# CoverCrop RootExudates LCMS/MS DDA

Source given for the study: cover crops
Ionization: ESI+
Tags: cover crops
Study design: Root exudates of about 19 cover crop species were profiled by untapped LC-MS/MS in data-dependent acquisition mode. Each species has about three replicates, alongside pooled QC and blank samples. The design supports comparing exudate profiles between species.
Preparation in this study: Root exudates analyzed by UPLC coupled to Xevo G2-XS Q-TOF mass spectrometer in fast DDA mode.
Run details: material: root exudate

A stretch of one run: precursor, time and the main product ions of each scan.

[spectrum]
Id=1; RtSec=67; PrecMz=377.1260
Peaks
> 361.104 11;
> 331.191 6;
> 319.117 15;
> 216.105 10;
> 215.103 100;
> 197.105 7;
> 197.092 34;
> 180.088 12;
> 179.084 44;
> 161.073 14;
> 133.073 8;
> 132.066 7;
> 120.054 17;
> 107.058 15

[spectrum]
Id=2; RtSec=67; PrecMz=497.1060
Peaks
> 489.090 6;
> 405.071 6;
> 345.048 6;
> 335.099 15;
> 335.080 100;
> 326.074 18;
> 263.060 43;
> 254.059 8;
> 254.049 13;
> 245.056 10;
> 191.064 9;
> 182.045 10;
> 182.027 7;
> 85.036 8

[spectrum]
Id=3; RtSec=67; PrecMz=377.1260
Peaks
> 361.122 13;
> 241.098 8;
> 216.111 17;
> 216.099 7;
> 215.104 100;
> 197.100 24;
> 197.090 27;
> 196.102 6;
> 196.048 9;
> 179.086 6;
> 161.073 13;
> 161.066 8;
> 149.073 5;
> 91.041 9

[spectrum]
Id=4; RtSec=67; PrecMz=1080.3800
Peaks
> 1080.364 100;
> 1062.400 2;
> 936.332 3;
> 775.256 3;
> 630.236 2;
> 613.218 6;
> 613.195 5;
> 531.375 3;
> 518.628 2;
> 470.154 3;
> 469.161 2;
> 307.101 11;
> 289.108 2;
> 162.075 4

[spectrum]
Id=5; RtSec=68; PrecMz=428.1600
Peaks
> 398.155 13;
> 362.099 15;
> 329.091 19;
> 317.099 29;
> 269.112 12;
> 267.094 19;
> 264.020 12;
> 250.100 15;
> 248.132 15;
> 248.122 31;
> 248.112 25;
> 203.056 100;
> 171.090 20;
> 103.961 13

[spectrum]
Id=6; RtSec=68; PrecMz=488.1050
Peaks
> 371.061 8;
> 345.059 7;
> 336.080 11;
> 335.080 100;
> 327.078 7;
> 326.071 17;
> 263.072 9;
> 263.058 15;
> 255.066 7;
> 254.054 58;
> 245.047 10;
> 230.050 12;
> 191.039 9;
> 182.032 25

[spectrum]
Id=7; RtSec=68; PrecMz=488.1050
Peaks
> 405.075 8;
> 345.047 13;
> 335.079 94;
> 326.076 40;
> 263.060 45;
> 254.053 100;
> 245.053 21;
> 220.065 8;
> 211.120 8;
> 182.046 34;
> 182.033 15;
> 145.055 14;
> 91.039 10;
> 85.031 10

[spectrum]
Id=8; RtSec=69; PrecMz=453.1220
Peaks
> 453.119 78;
> 436.170 35;
> 424.126 100;
> 423.133 44;
> 421.136 48;
> 401.057 43;
> 391.119 32;
> 347.093 38;
> 315.894 32;
> 312.048 52;
> 263.937 35;
> 259.093 35;
> 186.043 32;
> 140.004 49

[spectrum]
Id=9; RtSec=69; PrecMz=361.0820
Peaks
> 329.095 10;
> 329.082 8;
> 264.088 11;
> 203.108 12;
> 203.056 100;
> 199.118 12;
> 191.043 38;
> 185.095 11;
> 185.053 10;
> 184.107 9;
> 171.019 7;
> 156.891 7;
> 151.080 9;
> 116.044 16

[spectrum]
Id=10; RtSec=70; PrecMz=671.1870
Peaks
> 671.193 100;
> 654.187 10;
> 653.202 15;
> 636.999 11;
> 582.400 6;
> 369.176 9;
> 365.110 10;
> 347.096 5;
> 307.073 15;
> 253.060 7;
> 204.093 12;
> 185.093 8;
> 159.066 6;
> 111.036 7

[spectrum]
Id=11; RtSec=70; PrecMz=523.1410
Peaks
> 505.180 25;
> 476.994 21;
> 445.180 20;
> 417.885 21;
> 370.045 28;
> 361.109 33;
> 330.088 51;
> 329.090 37;
> 283.007 25;
> 279.989 21;
> 259.985 34;
> 118.090 100;
> 118.083 38;
> 55.058 23

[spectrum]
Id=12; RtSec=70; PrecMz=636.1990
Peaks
> 619.219 39;
> 575.475 43;
> 531.009 44;
> 338.023 48;
> 335.150 46;
> 331.127 39;
> 292.132 63;
> 271.051 78;
> 262.965 89;
> 174.090 37;
> 163.060 56;
> 152.039 100;
> 146.053 37;
> 145.048 43

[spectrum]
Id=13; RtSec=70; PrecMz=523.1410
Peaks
> 479.093 10;
> 430.961 15;
> 379.120 27;
> 379.040 11;
> 342.947 31;
> 330.090 19;
> 329.082 14;
> 285.057 17;
> 164.078 28;
> 144.066 9;
> 118.098 22;
> 118.087 100;
> 98.058 9;
> 97.034 9

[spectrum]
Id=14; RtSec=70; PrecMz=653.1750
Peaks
> 645.714 58;
> 644.199 56;
> 635.200 100;
> 508.148 62;
> 491.197 56;
> 491.139 71;
> 462.056 75;
> 419.113 69;
> 383.158 58;
> 349.130 97;
> 335.080 56;
> 331.120 62;
> 241.995 60;
> 171.079 98

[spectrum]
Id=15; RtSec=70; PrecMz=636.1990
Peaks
> 492.170 28;
> 475.123 40;
> 424.153 81;
> 375.029 28;
> 363.072 38;
> 356.083 27;
> 341.046 35;
> 331.109 28;
> 326.072 28;
> 313.130 71;
> 190.096 29;
> 145.050 100;
> 127.035 28;
> 92.043 30

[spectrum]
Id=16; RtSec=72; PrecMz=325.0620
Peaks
> 307.126 13;
> 287.136 13;
> 277.054 47;
> 277.043 18;
> 259.044 9;
> 235.045 18;
> 226.064 11;
> 217.032 12;
> 199.044 22;
> 197.107 10;
> 197.097 9;
> 163.038 100;
> 97.025 9;
> 61.033 11

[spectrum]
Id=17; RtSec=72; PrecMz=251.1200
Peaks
> 205.065 7;
> 204.100 8;
> 192.104 15;
> 191.117 5;
> 185.078 4;
> 176.076 6;
> 160.056 19;
> 136.068 7;
> 135.068 5;
> 122.030 8;
> 121.028 100;
> 114.102 8;
> 94.027 4;
> 91.058 4

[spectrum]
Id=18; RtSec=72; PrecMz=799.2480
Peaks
> 799.244 100;
> 656.229 8;
> 656.164 9;
> 640.642 7;
> 638.708 7;
> 609.037 7;
> 508.085 8;
> 493.107 19;
> 469.157 12;
> 349.131 15;
> 349.120 9;
> 331.126 8;
> 331.063 8;
> 169.061 13

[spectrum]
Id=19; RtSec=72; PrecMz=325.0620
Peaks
> 307.060 11;
> 277.055 64;
> 244.060 11;
> 199.057 19;
> 199.047 20;
> 199.040 11;
> 197.090 15;
> 163.044 100;
> 163.033 31;
> 154.034 16;
> 145.038 12;
> 131.013 17;
> 124.992 13;
> 98.977 17

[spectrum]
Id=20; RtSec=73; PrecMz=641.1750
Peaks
> 641.181 100;
> 496.985 9;
> 479.949 6;
> 462.186 12;
> 461.188 7;
> 416.108 7;
> 335.117 7;
> 335.105 11;
> 327.106 29;
> 291.871 9;
> 173.101 17;
> 173.092 25;
> 155.081 7;
> 111.044 16

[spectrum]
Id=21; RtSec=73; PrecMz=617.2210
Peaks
> 599.672 53;
> 599.006 53;
> 536.196 60;
> 456.180 40;
> 449.444 40;
> 438.133 53;
> 437.164 40;
> 365.689 42;
> 365.147 56;
> 312.127 44;
> 239.046 40;
> 139.912 40;
> 122.066 100;
> 85.030 44

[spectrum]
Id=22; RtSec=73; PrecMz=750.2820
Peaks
> 705.177 5;
> 635.205 10;
> 634.241 32;
> 634.198 10;
> 633.218 100;
> 633.175 4;
> 591.207 5;
> 569.143 4;
> 308.109 7;
> 282.115 5;
> 160.066 4;
> 141.080 7;
> 140.073 30;
> 140.066 57

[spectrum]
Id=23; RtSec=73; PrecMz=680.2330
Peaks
> 573.935 52;
> 470.168 36;
> 455.146 48;
> 443.171 41;
> 347.093 38;
> 325.119 51;
> 307.097 71;
> 241.077 43;
> 175.073 79;
> 159.066 39;
> 145.058 41;
> 141.067 100;
> 129.053 38;
> 127.042 92

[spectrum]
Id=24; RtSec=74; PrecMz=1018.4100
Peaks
> 1018.422 100;
> 971.756 12;
> 712.182 11;
> 585.270 12;
> 535.860 13;
> 451.518 11;
> 407.210 13

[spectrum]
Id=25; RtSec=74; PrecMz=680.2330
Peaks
> 680.229 100;
> 631.171 36;
> 576.796 39;
> 518.069 32;
> 505.158 27;
> 459.454 29;
> 433.136 32;
> 343.076 26;
> 321.117 33;
> 303.116 48;
> 253.074 55;
> 159.066 49;
> 145.045 29;
> 111.051 44

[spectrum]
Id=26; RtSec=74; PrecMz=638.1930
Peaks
> 621.202 8;
> 491.154 13;
> 417.979 7;
> 341.146 7;
> 324.099 7;
> 265.032 8;
> 241.031 12;
> 239.011 9;
> 229.073 6;
> 174.093 33;
> 173.105 52;
> 173.092 100;
> 145.054 11;
> 137.064 6

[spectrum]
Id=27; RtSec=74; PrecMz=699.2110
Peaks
> 690.225 46;
> 658.177 41;
> 653.143 44;
> 540.090 67;
> 522.103 44;
> 473.106 41;
> 392.997 52;
> 378.032 37;
> 361.111 48;
> 349.038 46;
> 330.005 37;
> 317.082 43;
> 276.113 37;
> 108.056 100

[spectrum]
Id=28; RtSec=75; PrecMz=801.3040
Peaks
> 801.310 100;
> 793.228 5;
> 792.214 6;
> 765.260 5;
> 586.234 9;
> 481.170 6;
> 335.079 7;
> 319.154 19;
> 255.971 7;
> 232.081 8;
> 144.064 6;
> 140.067 15;
> 127.040 7;
> 107.062 8

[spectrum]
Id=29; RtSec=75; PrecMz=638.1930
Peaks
> 638.188 41;
> 635.194 12;
> 485.177 8;
> 480.206 10;
> 469.129 9;
> 458.153 9;
> 397.049 8;
> 361.130 20;
> 332.112 13;
> 319.166 10;
> 174.100 26;
> 173.090 100;
> 130.033 8;
> 127.049 14

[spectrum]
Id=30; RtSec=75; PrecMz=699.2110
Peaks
> 681.202 70;
> 667.188 100;
> 666.114 51;
> 639.293 85;
> 434.045 42;
> 419.120 41;
> 411.161 51;
> 398.141 92;
> 394.176 41;
> 337.096 42;
> 230.115 80;
> 213.076 42;
> 183.078 90;
> 100.113 41

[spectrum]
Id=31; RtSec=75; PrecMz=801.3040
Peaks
> 801.311 100;
> 783.290 4;
> 626.180 5;
> 617.679 4;
> 611.216 3;
> 609.216 4;
> 576.634 4;
> 488.596 5;
> 333.110 3;
> 319.151 10;
> 304.105 3;
> 140.076 7;
> 140.065 4;
> 85.030 4

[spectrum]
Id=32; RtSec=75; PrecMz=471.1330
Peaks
> 382.132 15;
> 381.127 100

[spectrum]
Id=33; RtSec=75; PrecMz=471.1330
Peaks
> 382.131 13;
> 381.126 100

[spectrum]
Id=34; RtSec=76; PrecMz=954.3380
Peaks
> 613.221 19;
> 613.197 42;
> 469.174 31;
> 469.152 26;
> 451.159 25;
> 451.144 15;
> 433.134 13;
> 415.115 14;
> 307.109 100;
> 307.095 69;
> 289.096 35;
> 271.096 14;
> 271.079 16;
> 253.075 28

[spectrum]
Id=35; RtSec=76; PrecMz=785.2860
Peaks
> 768.608 13;
> 704.230 14;
> 601.680 14;
> 492.066 10;
> 479.196 10;
> 430.203 10;
> 335.149 26;
> 318.127 10;
> 317.137 13;
> 294.871 15;
> 173.138 11;
> 173.093 100;
> 140.066 47;
> 112.045 10

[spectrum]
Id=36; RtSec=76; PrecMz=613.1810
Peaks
> 449.171 9;
> 439.116 7;
> 437.179 8;
> 307.100 30;
> 253.067 7;
> 229.071 9;
> 193.064 11;
> 164.061 9;
> 163.060 13;
> 145.056 58;
> 145.048 100;
> 127.045 25;
> 127.038 43;
> 97.031 12

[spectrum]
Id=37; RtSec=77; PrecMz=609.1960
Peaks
> 447.159 37;
> 388.139 4;
> 286.110 11;
> 285.121 26;
> 285.108 100

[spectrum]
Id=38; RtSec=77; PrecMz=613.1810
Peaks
> 437.169 12;
> 356.093 15;
> 253.070 26;
> 242.074 13;
> 241.071 13;
> 223.061 14;
> 163.060 47;
> 146.054 25;
> 145.049 100;
> 128.047 16;
> 127.046 20;
> 127.039 71;
> 97.027 21;
> 97.022 12

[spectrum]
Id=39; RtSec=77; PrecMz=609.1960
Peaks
> 448.165 10;
> 447.160 41;
> 286.117 5;
> 286.106 4;
> 285.110 100;
> 225.088 3

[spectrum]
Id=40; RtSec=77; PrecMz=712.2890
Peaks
> 550.255 6;
> 407.210 13;
> 406.206 100;
> 245.159 4;
> 245.112 5;
> 244.155 27

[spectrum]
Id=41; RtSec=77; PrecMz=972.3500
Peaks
> 775.243 11;
> 613.211 37;
> 613.189 55;
> 595.206 12;
> 595.190 13;
> 469.157 34;
> 451.178 27;
> 451.155 25;
> 433.131 27;
> 307.106 100;
> 289.095 14;
> 253.073 12;
> 145.049 17;
> 127.040 11

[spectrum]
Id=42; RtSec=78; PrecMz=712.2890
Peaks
> 550.243 3;
> 407.231 4;
> 407.209 13;
> 406.208 100;
> 244.155 22

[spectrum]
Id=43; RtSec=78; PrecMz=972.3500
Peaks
> 972.353 22;
> 614.211 17;
> 613.201 100;
> 577.186 22;
> 469.173 27;
> 469.154 20;
> 451.145 24;
> 434.147 16;
> 433.133 40;
> 307.102 95;
> 289.096 17;
> 271.080 25;
> 253.076 27;
> 163.066 16

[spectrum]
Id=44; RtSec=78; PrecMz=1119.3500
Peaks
> 1110.865 43;
> 1102.398 40;
> 989.245 100;
> 981.240 31;
> 967.761 26;
> 882.095 24;
> 815.756 26;
> 761.288 32;
> 650.176 25;
> 633.167 52;
> 631.196 33;
> 611.272 33;
> 471.179 56;
> 307.100 26

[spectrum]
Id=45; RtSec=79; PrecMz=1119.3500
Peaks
> 1110.875 98;
> 1102.350 44;
> 1101.810 64;
> 1101.356 42;
> 1029.186 48;
> 1014.196 100;
> 1004.836 54;
> 895.753 44;
> 877.147 48;
> 633.223 50;
> 606.204 48;
> 471.163 46;
> 325.116 58;
> 307.094 62

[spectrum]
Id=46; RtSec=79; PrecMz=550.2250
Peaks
> 550.221 14;
> 532.232 12;
> 470.139 7;
> 407.211 18;
> 406.225 27;
> 406.208 62;
> 361.057 7;
> 245.168 21;
> 244.172 24;
> 244.159 100;
> 244.150 60;
> 240.078 6;
> 226.150 8;
> 162.078 11

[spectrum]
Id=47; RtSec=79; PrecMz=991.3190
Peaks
> 991.312 100;
> 960.265 3;
> 847.193 15;
> 811.178 3;
> 766.687 4;
> 762.138 3;
> 757.169 4;
> 684.126 6;
> 669.116 3;
> 666.097 5;
> 505.066 3;
> 504.066 3;
> 504.045 3;
> 379.036 4

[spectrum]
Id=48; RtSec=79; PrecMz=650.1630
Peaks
> 641.704 11;
> 641.677 36;
> 641.170 100;
> 569.645 11;
> 488.128 50;
> 480.140 26;
> 479.135 20;
> 479.119 25;
> 344.084 11;
> 336.080 13;
> 335.096 17;
> 335.079 55;
> 326.078 31;
> 254.056 14

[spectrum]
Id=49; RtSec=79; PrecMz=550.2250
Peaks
> 470.043 9;
> 407.210 28;
> 406.205 97;
> 361.111 24;
> 305.134 11;
> 281.033 10;
> 270.088 8;
> 266.087 8;
> 245.161 24;
> 244.158 56;
> 244.149 100;
> 203.064 11;
> 201.101 19;
> 81.037 13

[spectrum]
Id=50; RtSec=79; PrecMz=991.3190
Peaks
> 991.325 100;
> 973.365 4;
> 973.215 4;
> 848.179 7;
> 847.179 14;
> 694.655 3;
> 685.115 5;
> 685.087 4;
> 667.115 9;
> 509.084 6;
> 451.141 4;
> 421.042 3;
> 380.438 3;
> 316.086 4

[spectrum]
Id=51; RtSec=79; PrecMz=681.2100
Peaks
> 681.216 100;
> 668.467 2;
> 635.177 4;
> 520.087 8;
> 519.200 4;
> 444.182 3;
> 390.117 3;
> 338.088 2;
> 288.130 3;
> 248.116 2;
> 229.068 3;
> 145.058 3;
> 145.044 4;
> 127.039 7

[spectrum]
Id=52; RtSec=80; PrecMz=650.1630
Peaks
> 642.165 17;
> 641.671 58;
> 641.209 18;
> 641.184 41;
> 641.162 70;
> 488.139 38;
> 488.122 36;
> 479.122 26;
> 407.104 20;
> 344.084 15;
> 335.078 87;
> 326.074 100;
> 145.051 37;
> 127.040 12

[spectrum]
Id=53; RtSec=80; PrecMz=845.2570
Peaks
> 845.253 100;
> 836.593 4;
> 784.153 3;
> 749.174 6;
> 727.117 3;
> 695.693 4;
> 611.217 3;
> 594.081 3;
> 522.097 3;
> 502.521 3;
> 378.047 3;
> 313.090 3;
> 235.051 3;
> 205.064 3

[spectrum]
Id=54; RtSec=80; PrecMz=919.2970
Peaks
> 796.645 11;
> 757.271 19;
> 613.212 11;
> 613.194 26;
> 451.140 38;
> 451.122 13;
> 433.133 22;
> 308.107 10;
> 307.107 100;
> 271.093 11;
> 253.082 10;
> 253.066 26;
> 199.065 13;
> 127.040 11

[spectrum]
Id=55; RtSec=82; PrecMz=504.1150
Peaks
> 504.119 14;
> 457.158 22;
> 379.045 28;
> 350.040 14;
> 340.100 31;
> 336.093 40;
> 335.086 100;
> 326.087 53;
> 315.093 17;
> 290.002 16;
> 270.072 19;
> 261.073 32;
> 261.059 20;
> 69.031 14

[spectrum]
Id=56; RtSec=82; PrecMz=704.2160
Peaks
> 696.204 59;
> 681.460 63;
> 665.209 100;
> 645.683 59;
> 640.187 55;
> 635.174 47;
> 623.239 76;
> 519.168 45;
> 471.079 59;
> 415.090 88;
> 311.070 47;
> 272.081 78;
> 270.097 49;
> 241.069 73

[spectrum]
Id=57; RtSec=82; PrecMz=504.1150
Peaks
> 419.163 17;
> 361.114 19;
> 351.090 34;
> 347.100 32;
> 335.097 16;
> 335.078 100;
> 327.078 21;
> 326.081 16;
> 261.083 41;
> 254.054 37;
> 244.112 15;
> 241.000 15;
> 182.030 30;
> 174.035 16

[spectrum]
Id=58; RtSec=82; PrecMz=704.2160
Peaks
> 704.206 100;
> 698.242 15;
> 674.703 15;
> 554.158 17;
> 548.150 15;
> 520.071 16;
> 515.062 32;
> 498.920 28;
> 487.228 24;
> 454.022 14;
> 453.179 28;
> 389.914 13;
> 180.068 17;
> 145.051 14

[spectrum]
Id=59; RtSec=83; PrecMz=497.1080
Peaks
> 407.109 9;
> 335.080 100;
> 326.076 14;
> 317.089 9;
> 304.099 11;
> 263.060 48;
> 254.051 35;
> 245.043 8;
> 238.966 7;
> 215.030 9;
> 182.031 25;
> 127.042 12;
> 117.059 13;
> 85.029 21

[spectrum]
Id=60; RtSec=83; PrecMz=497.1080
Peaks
> 488.128 16;
> 344.080 15;
> 336.095 13;
> 336.077 30;
> 335.079 100;
> 327.082 15;
> 326.073 72;
> 263.058 16;
> 254.063 12;
> 245.056 17;
> 243.030 13;
> 182.037 27;
> 182.028 25;
> 173.049 15

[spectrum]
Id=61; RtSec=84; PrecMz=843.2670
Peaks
> 843.274 100;
> 766.244 2;
> 749.162 2;
> 748.656 3;
> 661.150 2;
> 584.636 3;
> 580.135 2;
> 569.166 3;
> 483.152 3;
> 403.137 2;
> 397.116 2;
> 307.105 6;
> 271.079 5;
> 108.056 3

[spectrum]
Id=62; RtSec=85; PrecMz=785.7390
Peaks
> 776.743 41;
> 704.740 84;
> 704.222 23;
> 643.710 23;
> 632.703 23;
> 541.050 31;
> 480.176 24;
> 324.121 23;
> 162.082 44;
> 162.070 32;
> 159.070 27;
> 156.047 30;
> 140.074 100;
> 127.038 63

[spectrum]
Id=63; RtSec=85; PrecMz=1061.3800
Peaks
> 1061.396 100;
> 1045.330 10;
> 1043.342 11;
> 1025.325 41;
> 992.264 9;
> 992.207 13;
> 901.284 11;
> 701.618 9;
> 595.195 9;
> 559.192 13;
> 531.081 11;
> 449.173 9;
> 431.163 9;
> 397.112 9

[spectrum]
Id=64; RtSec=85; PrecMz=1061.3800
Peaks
> 1061.367 100;
> 1045.332 2;
> 1015.205 2;
> 1002.378 2;
> 825.652 3;
> 739.263 2;
> 737.255 2;
> 643.174 2;
> 613.189 2;
> 576.183 2;
> 469.154 3;
> 431.182 2;
> 431.166 2;
> 253.055 2

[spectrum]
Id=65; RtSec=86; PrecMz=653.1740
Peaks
> 645.175 19;
> 644.685 100;
> 644.167 19;
> 617.185 23;
> 494.019 19;
> 407.313 42;
> 347.098 19;
> 307.096 17;
> 300.995 15;
> 271.079 30;
> 205.082 20;
> 202.883 31;
> 145.049 16;
> 140.066 19

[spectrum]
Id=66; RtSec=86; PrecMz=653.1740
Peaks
> 592.504 73;
> 591.211 45;
> 511.129 68;
> 491.116 47;
> 469.977 55;
> 464.076 62;
> 454.141 40;
> 313.107 43;
> 171.074 42;
> 145.051 73;
> 140.079 45;
> 140.067 100;
> 138.056 43;
> 127.040 42

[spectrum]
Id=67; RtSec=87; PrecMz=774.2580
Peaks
> 756.254 12;
> 631.244 33;
> 630.233 15;
> 438.058 18;
> 324.130 49;
> 307.109 100;
> 306.115 29;
> 289.093 24;
> 271.082 25;
> 253.073 26;
> 229.084 19;
> 145.053 19;
> 144.067 12;
> 127.039 67

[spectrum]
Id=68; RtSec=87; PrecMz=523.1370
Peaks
> 505.158 80;
> 478.065 63;
> 396.170 43;
> 379.133 62;
> 347.097 42;
> 318.082 60;
> 281.082 80;
> 246.052 45;
> 237.068 53;
> 202.064 40;
> 166.094 50;
> 153.037 77;
> 118.086 45;
> 109.029 100

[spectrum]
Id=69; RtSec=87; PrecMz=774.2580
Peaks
> 774.261 100;
> 756.263 7;
> 756.231 7;
> 630.216 20;
> 468.180 10;
> 413.772 10;
> 324.130 42;
> 307.108 40;
> 307.093 10;
> 306.121 12;
> 253.076 14;
> 145.053 17;
> 145.046 11;
> 127.037 24

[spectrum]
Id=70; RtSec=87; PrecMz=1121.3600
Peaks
> 1072.182 69;
> 943.244 62;
> 936.642 69;
> 861.210 69;
> 828.170 69;
> 820.187 93;
> 654.110 100

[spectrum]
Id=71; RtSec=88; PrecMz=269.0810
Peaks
> 252.085 100;
> 233.091 40;
> 205.098 72;
> 203.080 19;
> 191.089 25;
> 191.079 56;
> 178.076 32;
> 177.071 27;
> 177.064 40;
> 161.077 31;
> 159.065 20;
> 159.053 29;
> 145.075 20;
> 132.046 22

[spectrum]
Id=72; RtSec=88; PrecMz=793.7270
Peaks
> 793.726 60;
> 785.752 40;
> 724.137 8;
> 722.696 70;
> 722.203 100;
> 632.666 12;
> 470.145 8;
> 457.979 16;
> 416.122 13;
> 324.135 10;
> 324.110 8;
> 177.015 8;
> 162.080 15;
> 126.057 9

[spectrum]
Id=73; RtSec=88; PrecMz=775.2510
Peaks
> 775.242 19;
> 623.588 25;
> 451.173 39;
> 352.855 18;
> 324.144 37;
> 307.124 22;
> 307.100 60;
> 271.079 32;
> 253.078 48;
> 253.065 19;
> 241.075 18;
> 162.076 20;
> 145.054 100;
> 127.041 77

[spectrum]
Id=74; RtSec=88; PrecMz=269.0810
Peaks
> 252.083 100;
> 251.111 32;
> 251.101 23;
> 233.092 57;
> 205.097 28;
> 191.082 51;
> 187.088 28;
> 177.067 58;
> 173.075 45;
> 173.068 25;
> 161.070 45;
> 160.062 24;
> 159.057 96;
> 119.062 21

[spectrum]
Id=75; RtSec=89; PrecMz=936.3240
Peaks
> 936.312 100;
> 896.135 3;
> 887.519 4;
> 630.220 4;
> 468.177 5;
> 450.158 4;
> 433.134 4;
> 324.130 12;
> 307.102 18;
> 288.129 6;
> 287.076 4;
> 271.079 8;
> 241.080 4;
> 127.044 11

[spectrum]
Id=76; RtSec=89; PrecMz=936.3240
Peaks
> 936.316 100;
> 918.323 8;
> 775.256 3;
> 631.225 3;
> 630.231 4;
> 615.759 4;
> 451.137 5;
> 369.081 4;
> 325.127 7;
> 325.119 3;
> 324.125 13;
> 307.107 19;
> 307.092 9;
> 253.072 6

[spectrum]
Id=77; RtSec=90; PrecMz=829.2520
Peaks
> 807.748 45;
> 734.703 82;
> 722.693 48;
> 685.132 45;
> 685.111 45;
> 652.617 55;
> 538.670 100;
> 538.076 45;
> 494.130 45;
> 491.182 55;
> 468.174 55;
> 343.106 55;
> 312.001 48;
> 118.089 57

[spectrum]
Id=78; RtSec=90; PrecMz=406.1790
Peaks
> 245.154 10;
> 244.154 100;
> 162.078 10;
> 144.066 14

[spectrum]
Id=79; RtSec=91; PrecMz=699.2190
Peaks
> 685.137 42;
> 682.220 100;
> 681.237 97;
> 681.171 39;
> 632.674 37;
> 610.374 47;
> 547.129 40;
> 545.100 48;
> 420.031 39;
> 361.083 73;
> 299.044 34;
> 231.146 84;
> 202.040 35;
> 145.049 35

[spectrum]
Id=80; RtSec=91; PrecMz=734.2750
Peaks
> 717.296 49;
> 716.274 35;
> 703.135 57;
> 699.236 37;
> 503.129 35;
> 433.130 47;
> 403.113 39;
> 373.117 100;
> 231.088 84;
> 169.041 51;
> 163.058 37;
> 113.059 47

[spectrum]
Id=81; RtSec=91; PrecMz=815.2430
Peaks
> 815.240 100;
> 806.717 3;
> 806.241 4;
> 718.181 3;
> 686.091 3;
> 572.651 3;
> 509.165 3;
> 509.105 3;
> 500.104 3;
> 365.068 3;
> 354.129 4;
> 347.118 3;
> 313.106 3;
> 139.976 3

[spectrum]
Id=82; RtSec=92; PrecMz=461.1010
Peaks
> 424.206 49;
> 420.118 51;
> 418.171 65;
> 362.754 47;
> 345.100 54;
> 343.105 39;
> 333.086 40;
> 319.137 100;
> 317.073 39;
> 300.128 42;
> 300.064 42;
> 243.113 53;
> 162.086 42;
> 109.037 88

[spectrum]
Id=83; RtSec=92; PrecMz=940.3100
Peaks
> 940.301 100;
> 891.186 18;
> 861.134 9;
> 733.477 12;
> 573.117 12;
> 471.173 9;
> 455.157 14;
> 439.094 12;
> 310.125 13;
> 253.070 9

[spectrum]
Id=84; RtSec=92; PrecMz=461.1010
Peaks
> 415.164 31;
> 384.060 42;
> 378.262 34;
> 343.099 84;
> 319.098 41;
> 317.126 30;
> 315.125 30;
> 300.073 100;
> 283.068 31;
> 234.922 35;
> 201.112 34;
> 173.097 31;
> 140.072 32;
> 124.099 30

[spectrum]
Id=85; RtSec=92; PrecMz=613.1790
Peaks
> 307.104 44;
> 289.093 21;
> 271.079 13;
> 253.078 10;
> 229.068 10;
> 165.055 11;
> 163.060 38;
> 145.051 83;
> 145.043 36;
> 127.045 33;
> 127.037 100;
> 97.034 24;
> 86.038 27;
> 85.030 13

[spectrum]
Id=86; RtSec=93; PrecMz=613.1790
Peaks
> 595.220 10;
> 307.108 7;
> 271.082 11;
> 263.138 12;
> 253.088 8;
> 253.069 15;
> 241.069 16;
> 163.061 17;
> 146.062 8;
> 145.052 59;
> 145.044 32;
> 128.046 7;
> 127.041 100;
> 97.027 22

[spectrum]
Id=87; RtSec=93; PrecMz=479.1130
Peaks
> 430.124 22;
> 359.148 18;
> 359.042 39;
> 336.111 16;
> 335.098 100;
> 335.084 22;
> 327.102 47;
> 316.958 12;
> 201.039 12;
> 174.041 14;
> 173.050 17;
> 167.124 21;
> 140.075 16;
> 140.064 13

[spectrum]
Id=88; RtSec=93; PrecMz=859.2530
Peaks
> 859.247 100;
> 697.231 4;
> 666.021 4;
> 637.177 5;
> 628.576 3;
> 552.110 3;
> 523.181 3;
> 486.943 4;
> 410.170 7;
> 392.043 4;
> 374.131 3;
> 372.126 3;
> 369.133 6;
> 341.825 9

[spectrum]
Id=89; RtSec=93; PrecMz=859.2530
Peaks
> 859.249 100;
> 804.074 13;
> 736.166 4;
> 705.154 6;
> 691.694 5;
> 669.146 6;
> 645.672 5;
> 641.700 14;
> 641.665 4;
> 527.013 7;
> 473.577 5;
> 230.072 5;
> 127.036 8;
> 96.052 15

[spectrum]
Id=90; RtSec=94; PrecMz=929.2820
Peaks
> 929.272 100;
> 911.410 3;
> 861.477 3;
> 849.163 4;
> 844.434 3;
> 844.317 3;
> 831.549 5;
> 799.013 3;
> 779.561 3;
> 767.272 2;
> 708.444 5;
> 693.968 3;
> 550.254 3;
> 487.117 3

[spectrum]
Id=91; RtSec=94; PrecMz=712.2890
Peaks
> 704.721 4;
> 541.957 4;
> 421.172 4;
> 407.210 33;
> 407.112 3;
> 406.210 100;
> 245.165 3;
> 244.155 46;
> 242.140 3;
> 99.049 4
